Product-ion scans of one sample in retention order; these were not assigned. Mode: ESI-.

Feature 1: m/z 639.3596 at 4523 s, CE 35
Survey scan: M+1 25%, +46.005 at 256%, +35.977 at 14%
(397.1599) 100, (594.4814) 37, (415.2712) 18, (595.4899) 15, (235.0659) 5, (253.1316) 2

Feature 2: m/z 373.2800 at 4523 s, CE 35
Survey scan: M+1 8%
(342.2883) 100, (343.3174) 37, (310.3514) 7, (354.3272) 2

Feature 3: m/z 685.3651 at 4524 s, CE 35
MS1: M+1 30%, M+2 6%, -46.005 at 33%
(639.2325) 100, (397.2319) 9, (415.2981) 3

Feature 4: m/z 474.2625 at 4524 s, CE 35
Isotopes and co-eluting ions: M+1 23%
(277.2411) 100, (278.2321) 65, (196.0804) 3, (214.0880) 2

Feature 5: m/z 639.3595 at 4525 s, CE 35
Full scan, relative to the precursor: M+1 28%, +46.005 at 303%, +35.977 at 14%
(397.2396) 100, (594.5338) 28, (415.2823) 16, (595.4320) 10, (234.9857) 5

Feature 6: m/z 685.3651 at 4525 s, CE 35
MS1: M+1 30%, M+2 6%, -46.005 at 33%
(639.2269) 100, (640.2731) 11, (397.2762) 5

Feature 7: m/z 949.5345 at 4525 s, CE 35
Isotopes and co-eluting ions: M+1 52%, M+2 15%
(474.2228) 100, (911.9510) 87, (931.4628) 76, (913.6921) 47, (905.6578) 44, (625.3042) 36, (930.3380) 29, (919.7051) 26, (861.4891) 26, (608.1895) 24, (918.9767) 24, (904.9233) 24, (463.9224) 19, (576.3192) 18

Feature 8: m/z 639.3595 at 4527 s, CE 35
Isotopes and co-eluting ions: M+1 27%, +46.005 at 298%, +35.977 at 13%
(397.2474) 100, (415.1918) 17, (594.4908) 16, (595.5263) 7, (235.0936) 4, (253.0773) 3

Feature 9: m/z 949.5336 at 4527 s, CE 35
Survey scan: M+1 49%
(474.2929) 100, (905.5314) 77, (904.6624) 60, (932.0747) 47, (918.3894) 38, (931.2553) 37, (913.2507) 32, (899.0480) 28, (919.5307) 23, (435.4103) 23, (802.8188) 20, (819.7218) 20, (907.5239) 18, (668.6489) 18

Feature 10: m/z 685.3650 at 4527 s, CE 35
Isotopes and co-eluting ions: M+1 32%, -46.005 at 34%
(639.2676) 100, (640.3065) 9, (397.2877) 8

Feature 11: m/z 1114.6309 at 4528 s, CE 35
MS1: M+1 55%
(1070.8518) 100, (1099.3116) 98, (981.4481) 69, (1095.6531) 67, (868.1946) 51, (896.1508) 44, (858.9674) 38, (1096.5936) 34, (763.2278) 32, (637.5983) 25, (847.6024) 25, (773.5558) 21, (990.7344) 20, (474.1692) 19

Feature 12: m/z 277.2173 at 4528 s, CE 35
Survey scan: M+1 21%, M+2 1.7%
(233.2169) 100, (259.2158) 62, (257.0737) 4, (179.2069) 4, (231.2936) 3, (205.1313) 3, (249.2123) 3, (130.1676) 2

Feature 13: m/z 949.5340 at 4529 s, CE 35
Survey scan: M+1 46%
(474.3461) 100, (930.8492) 57, (913.6831) 39, (904.4504) 36, (905.8352) 31, (880.8558) 18, (912.3679) 15, (805.5876) 14, (746.0756) 14, (561.6061) 13, (643.2333) 12, (765.5063) 11, (897.6541) 11, (834.6584) 10

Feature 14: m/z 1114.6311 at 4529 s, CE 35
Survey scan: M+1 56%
(1070.5750) 100, (1099.2837) 71, (1099.9287) 56, (859.4734) 55, (981.5685) 53, (987.4722) 42, (638.5339) 42, (474.3854) 40, (885.1157) 31, (973.4633) 31, (1096.5396) 28, (996.7936) 28, (995.8396) 24, (965.8359) 19

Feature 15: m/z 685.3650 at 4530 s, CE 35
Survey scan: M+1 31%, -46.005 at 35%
(639.2585) 100, (640.2376) 7, (397.1929) 6

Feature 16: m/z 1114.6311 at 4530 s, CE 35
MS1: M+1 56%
(1097.1841) 100, (474.3525) 82, (906.8073) 45, (1085.8269) 35, (998.1941) 34, (769.0355) 32, (1098.0527) 29, (883.6877) 25, (941.5143) 23, (947.6283) 23, (683.5601) 21, (830.4778) 21, (1015.0100) 17, (1071.5818) 14

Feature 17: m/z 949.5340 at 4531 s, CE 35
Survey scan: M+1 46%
(906.5975) 100, (932.5899) 54, (931.9675) 53, (829.3264) 53, (609.7846) 34, (920.7386) 32, (651.7391) 27, (862.4766) 27, (860.3421) 24, (475.3187) 22, (685.5457) 21, (704.1675) 21, (904.1633) 20, (923.9892) 18

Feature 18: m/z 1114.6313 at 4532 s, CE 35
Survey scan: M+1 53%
(1069.6616) 100, (1021.2942) 64, (794.7628) 56, (981.8875) 50, (996.4470) 48, (1005.0850) 40, (790.7728) 36, (1025.4490) 36, (1081.6765) 36, (474.4829) 35, (966.5774) 32, (1073.7698) 27, (941.6349) 27, (1090.3630) 25

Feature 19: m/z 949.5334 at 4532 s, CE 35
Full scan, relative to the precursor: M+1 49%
(906.3636) 100, (932.3421) 80, (907.0302) 66, (905.4966) 49, (725.6722) 38, (656.2929) 27, (862.6402) 26, (459.6841) 25, (869.0546) 25, (820.7368) 23, (908.7081) 22, (654.8344) 22, (648.1373) 19, (882.4905) 17

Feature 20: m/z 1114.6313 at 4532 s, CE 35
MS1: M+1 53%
(474.4060) 100, (1096.5277) 31, (1070.7424) 18, (973.6891) 18, (1099.5703) 18, (762.7611) 17, (948.5558) 16, (1084.5623) 15, (838.9581) 12, (1027.7452) 9, (639.4540) 7, (982.6903) 7, (1062.0463) 7, (1097.3419) 6

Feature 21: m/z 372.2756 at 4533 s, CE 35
(342.3165) 100, (354.2317) 33, (127.9965) 23, (243.2999) 16, (170.0635) 9, (328.3318) 4, (188.1529) 3, (285.3513) 2

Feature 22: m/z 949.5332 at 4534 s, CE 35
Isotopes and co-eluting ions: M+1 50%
(906.4023) 100, (833.6413) 60, (920.5843) 42, (932.3450) 40, (874.7737) 32, (471.3726) 24, (800.4660) 21, (474.3329) 21, (876.1177) 21, (620.8151) 18, (475.2169) 17, (489.2993) 16, (812.6232) 14, (911.2338) 14

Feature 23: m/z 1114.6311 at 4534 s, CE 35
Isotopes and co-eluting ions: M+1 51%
(1071.7336) 100, (474.3283) 92, (997.4016) 66, (1084.5134) 55, (746.5841) 46, (475.7917) 45, (941.7395) 32, (1096.7163) 32, (1070.7502) 19, (704.4281) 17, (607.5106) 16, (969.2574) 15, (1085.4033) 14, (911.3356) 14

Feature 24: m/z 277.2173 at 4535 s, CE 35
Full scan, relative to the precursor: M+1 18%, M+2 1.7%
(233.2824) 100, (259.3219) 52, (257.3182) 11, (179.1884) 7, (219.1636) 3, (177.1956) 3, (191.0490) 2, (205.1252) 2, (130.0317) 2

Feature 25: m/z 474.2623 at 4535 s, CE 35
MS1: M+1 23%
(278.2818) 100, (277.3396) 43, (279.2844) 31, (196.0475) 2

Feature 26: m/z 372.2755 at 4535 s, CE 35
(342.3166) 100, (354.2453) 58, (127.9661) 50, (243.1919) 35, (169.9556) 22, (310.2750) 11, (328.3867) 9, (188.0642) 5, (336.2186) 4, (146.0644) 3, (285.2455) 3

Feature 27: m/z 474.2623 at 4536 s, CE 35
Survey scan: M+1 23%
(278.2431) 100, (279.2532) 80, (277.2599) 57, (196.0347) 2

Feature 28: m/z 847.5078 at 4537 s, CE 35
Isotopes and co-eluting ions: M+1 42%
(372.4055) 100, (474.4244) 44, (759.5793) 37, (829.4363) 32, (667.0790) 26, (816.7277) 24, (803.6307) 24, (681.0234) 24, (760.5264) 18, (673.6699) 15, (526.6298) 14, (817.6733) 14, (431.1799) 12, (732.6522) 11

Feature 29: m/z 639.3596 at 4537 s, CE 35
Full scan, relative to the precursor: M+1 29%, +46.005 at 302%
(397.2222) 100, (398.2377) 72, (415.2285) 12, (416.1890) 10, (596.3004) 7, (235.1640) 5, (236.1297) 4, (621.7761) 3

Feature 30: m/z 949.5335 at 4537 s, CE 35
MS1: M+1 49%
(907.8060) 100, (933.4380) 42, (906.5984) 39, (474.2526) 28, (562.2711) 21, (753.3971) 19, (372.3728) 16, (866.8637) 16, (929.4333) 15, (915.9064) 14, (920.7620) 14, (476.5748) 10, (627.2133) 9, (501.3890) 9

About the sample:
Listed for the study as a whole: food metagenome, blank sample
Mass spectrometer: LTQ-FT (Thermo Fisher Scientific)
Run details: food: Natto; organism: food metagenome
Data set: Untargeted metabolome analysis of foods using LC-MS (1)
